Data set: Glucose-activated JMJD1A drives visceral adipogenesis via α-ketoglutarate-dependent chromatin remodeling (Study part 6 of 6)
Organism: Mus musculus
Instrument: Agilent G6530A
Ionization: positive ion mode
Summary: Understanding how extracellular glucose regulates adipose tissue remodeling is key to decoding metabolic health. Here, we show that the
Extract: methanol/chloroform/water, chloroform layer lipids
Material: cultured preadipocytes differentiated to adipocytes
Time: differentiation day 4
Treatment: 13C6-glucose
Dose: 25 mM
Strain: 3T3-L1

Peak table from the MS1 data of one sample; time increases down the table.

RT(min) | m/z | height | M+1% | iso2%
15.20 | 861.769 | 5.6e2 | - | -
15.20 | 838.780 | 5.2e2 | - | -
15.20 | 876.767 | 5.2e2 | - | -
15.20 | 839.652 | 4.2e2 | - | -
15.20 | 253.185 | 2.8e2 | - | -
15.21 | 843.723 | 6.6e2 | - | -
15.21 | 296.243 | 6.4e2 | - | -
15.21 | 856.776 | 3.3e2 | 63 | 68
15.24 | 789.736 | 9.8e2 | 66 | 79
15.26 | 111.115 | 2.7e2 | - | -
15.27 | 207.161 | 3.8e2 | - | -
15.27 | 448.287 | 3.5e2 | - | -
15.27 | 101.070 | 2.9e2 | - | -
15.28 | 401.292 | 3.2e2 | - | -
15.28 | 155.073 | 2.7e2 | - | -
15.29 | 107.070 | 3.7e2 | - | -
15.29 | 282.276 | 3.2e2 | - | -
15.29 | 129.057 | 3.1e2 | - | -
15.30 | 882.802 | 6.0e2 | - | -
15.30 | 219.175 | 4.4e2 | - | -
15.30 | 281.212 | 3.0e2 | - | -
15.32 | 188.130 | 5.5e2 | - | -
15.32 | 205.146 | 3.1e2 | - | -
15.32 | 127.112 | 2.8e2 | - | -
15.33 | 881.750 | 5.0e2 | - | -
15.33 | 746.846 | 4.3e2 | - | -
15.33 | 255.232 | 3.4e2 | - | -
15.33 | 109.104 | 3.0e2 | - | -
15.34 | 897.761 | 6.3e2 | - | -
15.34 | 269.212 | 4.8e2 | - | -
15.34 | 203.121 | 3.5e2 | - | -
15.36 | 880.735 | 5.6e2 | - | -
15.36 | 896.763 | 4.5e2 | - | -
15.36 | 150.028 | 3.4e2 | - | -
15.36 | 406.216 | 2.9e2 | - | -
15.37 | 862.759 | 5.1e2 | - | -
15.37 | 852.781 | 3.9e2 | 72 | 60
15.38 | 372.253 | 4.2e2 | - | -
15.38 | 908.821 | 3.7e2 | - | -
15.38 | 396.351 | 3.4e2 | - | -
15.38 | 241.175 | 3.3e2 | - | -
15.38 | 648.696 | 3.1e2 | 40 | -
15.39 | 252.187 | 6.7e2 | - | -
15.39 | 207.158 | 4.4e2 | - | -
15.39 | 776.726 | 4.1e2 | 75 | -
15.39 | 282.280 | 3.3e2 | - | -
15.39 | 775.725 | 3.1e2 | - | -
15.39 | 778.736 | 2.8e2 | - | -
15.39 | 404.233 | 2.8e2 | - | -
15.40 | 860.761 | 8.0e2 | - | -
15.40 | 284.295 | 4.9e2 | - | -
15.40 | 863.769 | 4.8e2 | - | -
15.40 | 854.061 | 3.9e2 | - | -
15.40 | 420.232 | 3.0e2 | - | -
15.41 | 843.769 | 9.1e2 | - | -
15.41 | 859.750 | 6.2e2 | - | -
15.41 | 856.738 | 5.1e2 | - | -
15.41 | 424.258 | 4.1e2 | - | -
15.41 | 202.143 | 3.8e2 | - | -
15.41 | 269.221 | 3.4e2 | - | -
15.41 | 168.121 | 3.0e2 | - | -
15.42 | 226.199 | 2.9e2 | - | -
15.43 | 419.315 | 3.0e2 | - | -
15.44 | 224.128 | 3.9e2 | - | -
15.44 | 112.076 | 3.8e2 | - | -
15.44 | 857.743 | 2.9e2 | - | -
15.45 | 101.108 | 6.0e2 | - | -
15.45 | 347.246 | 3.1e2 | - | -
15.47 | 130.159 | 1.1e3 | - | -
15.47 | 401.288 | 3.4e2 | - | -
15.48 | 813.776 | 4.5e2 | - | -
15.48 | 876.788 | 4.5e2 | 62 | -
15.48 | 815.660 | 3.6e2 | - | -
15.48 | 523.472 | 3.2e2 | - | -
15.48 | 147.066 | 2.8e2 | - | -
15.49 | 882.757 | 5.0e2 | 58 | 42
15.49 | 815.648 | 3.8e2 | 60 | -
15.49 | 428.384 | 3.7e2 | - | -
15.50 | 869.742 | 6.4e2 | - | -
15.50 | 109.101 | 2.9e2 | - | -
15.50 | 155.112 | 2.7e2 | - | -
15.51 | 188.127 | 4.4e2 | - | -
15.51 | 237.182 | 4.0e2 | - | -
15.51 | 255.229 | 3.3e2 | - | -
15.51 | 125.071 | 2.8e2 | - | -
15.52 | 102.127 | 5.5e2 | - | -
15.52 | 111.117 | 3.7e2 | - | -
15.52 | 842.799 | 2.9e2 | - | -
15.53 | 122.096 | 5.1e2 | - | -
15.53 | 902.807 | 3.8e2 | - | -
15.53 | 207.165 | 3.5e2 | - | -
15.53 | 114.091 | 2.8e2 | - | -
15.55 | 879.781 | 4.6e2 | - | -
15.57 | 549.488 | 5.8e2 | 53 | -
15.57 | 107.073 | 3.4e2 | - | -
15.57 | 282.276 | 2.8e2 | - | -
15.57 | 331.215 | 2.7e2 | - | -
15.58 | 839.790 | 8.9e2 | 56 | 49
15.58 | 841.804 | 5.5e2 | - | -
15.58 | 822.190 | 2.7e2 | - | -
15.59 | 841.663 | 4.9e2 | 57 | -
15.59 | 865.777 | 3.5e2 | - | -
15.59 | 843.799 | 3.0e2 | - | -
15.60 | 863.788 | 7.4e2 | - | -
15.60 | 185.115 | 4.1e2 | - | -
15.60 | 854.057 | 4.0e2 | - | -
15.61 | 269.215 | 4.0e2 | - | -
15.62 | 898.765 | 6.2e2 | - | -
15.63 | 858.774 | 1.0e3 | - | -
15.63 | 904.795 | 3.5e2 | 87 | 44
15.63 | 133.086 | 3.1e2 | - | -
15.63 | 175.162 | 3.1e2 | - | -
15.63 | 880.785 | 3.0e2 | - | -
15.63 | 891.780 | 3.0e2 | - | -
15.63 | 424.258 | 2.8e2 | - | -
15.63 | 139.119 | 2.7e2 | - | -
15.64 | 876.779 | 1.2e3 | 75 | -
15.64 | 252.189 | 6.3e2 | - | -
15.64 | 791.749 | 3.0e2 | - | -
15.64 | 144.105 | 2.9e2 | - | -
15.64 | 101.070 | 2.8e2 | - | -
15.65 | 859.788 | 1.1e3 | - | -
15.65 | 864.793 | 5.1e2 | - | -
15.65 | 888.799 | 5.0e2 | 72 | -
15.65 | 787.735 | 4.0e2 | - | -
15.67 | 861.784 | 8.4e2 | - | -
15.67 | 188.129 | 4.9e2 | - | -
15.67 | 788.740 | 3.7e2 | 62 | -
15.67 | 239.149 | 3.4e2 | - | -
15.68 | 139.117 | 2.9e2 | - | -
15.69 | 902.790 | 4.7e2 | - | -
15.69 | 867.681 | 2.7e2 | - | -
15.70 | 920.769 | 1.0e3 | 87 | -
15.70 | 923.775 | 4.4e2 | 86 | 47
15.70 | 109.100 | 3.1e2 | - | -
15.71 | 252.186 | 6.8e2 | - | -
15.71 | 401.287 | 2.9e2 | - | -
15.72 | 884.811 | 3.6e2 | 69 | -
15.74 | 280.163 | 3.3e2 | - | -
15.74 | 282.277 | 2.8e2 | - | -
15.74 | 832.741 | 2.8e2 | - | -
15.75 | 203.123 | 2.9e2 | - | -
15.76 | 116.106 | 8.6e2 | - | -
15.76 | 183.087 | 3.4e2 | - | -
15.78 | 910.827 | 3.5e2 | - | -
15.78 | 901.788 | 3.2e2 | - | -
15.78 | 792.705 | 2.7e2 | - | -
15.79 | 899.778 | 9.3e2 | - | -
15.79 | 269.214 | 4.3e2 | - | -
15.79 | 901.774 | 3.0e2 | - | -
15.80 | 372.256 | 5.3e2 | - | -
15.80 | 150.025 | 4.6e2 | - | -
15.80 | 188.127 | 3.7e2 | - | -
15.81 | 129.055 | 3.0e2 | - | -
15.82 | 163.134 | 4.3e2 | - | -
15.82 | 202.144 | 3.8e2 | - | -
15.82 | 165.079 | 2.8e2 | - | -
15.83 | 122.094 | 4.2e2 | - | -
15.83 | 115.077 | 3.0e2 | - | -
15.83 | 141.114 | 2.8e2 | - | -
15.84 | 109.075 | 4.2e2 | - | -
15.84 | 892.797 | 2.8e2 | - | -
15.85 | 875.777 | 1.2e3 | - | -
15.85 | 922.782 | 8.3e2 | 72 | -
15.85 | 909.776 | 3.6e2 | - | -
15.85 | 890.793 | 3.6e2 | - | -
15.85 | 858.753 | 3.6e2 | 82 | -
15.85 | 778.724 | 3.2e2 | - | -
15.85 | 283.267 | 2.8e2 | - | -
15.86 | 269.217 | 4.2e2 | - | -
15.86 | 908.776 | 3.6e2 | - | -
15.86 | 282.279 | 3.4e2 | - | -
15.86 | 925.793 | 3.3e2 | 61 | -
15.86 | 926.788 | 2.8e2 | - | -
15.88 | 284.295 | 5.3e2 | - | -
15.88 | 122.097 | 5.2e2 | - | -
15.88 | 255.232 | 3.0e2 | - | -
15.89 | 114.109 | 6.9e2 | - | -
15.89 | 207.162 | 3.4e2 | - | -
15.89 | 311.315 | 3.4e2 | - | -
15.89 | 437.344 | 3.2e2 | - | -
15.90 | 188.130 | 5.8e2 | - | -
15.90 | 102.130 | 3.4e2 | - | -
15.91 | 472.435 | 3.1e2 | - | -
15.92 | 865.789 | 1.0e3 | - | -
15.92 | 804.755 | 8.8e2 | - | -
15.92 | 867.791 | 7.1e2 | 62 | 64
15.92 | 253.183 | 2.8e2 | - | -
15.93 | 805.765 | 8.5e2 | 62 | 56
15.93 | 523.469 | 4.5e2 | - | -
15.93 | 109.075 | 4.2e2 | - | -
15.93 | 396.350 | 3.6e2 | - | -
15.93 | 885.771 | 2.8e2 | - | -
15.94 | 172.146 | 9.1e2 | - | -
15.94 | 884.772 | 5.5e2 | 55 | -
15.94 | 183.090 | 4.3e2 | - | -
15.94 | 237.179 | 4.0e2 | - | -
15.94 | 406.215 | 3.3e2 | - | -
15.94 | 114.091 | 3.1e2 | - | -
15.94 | 123.055 | 2.8e2 | - | -
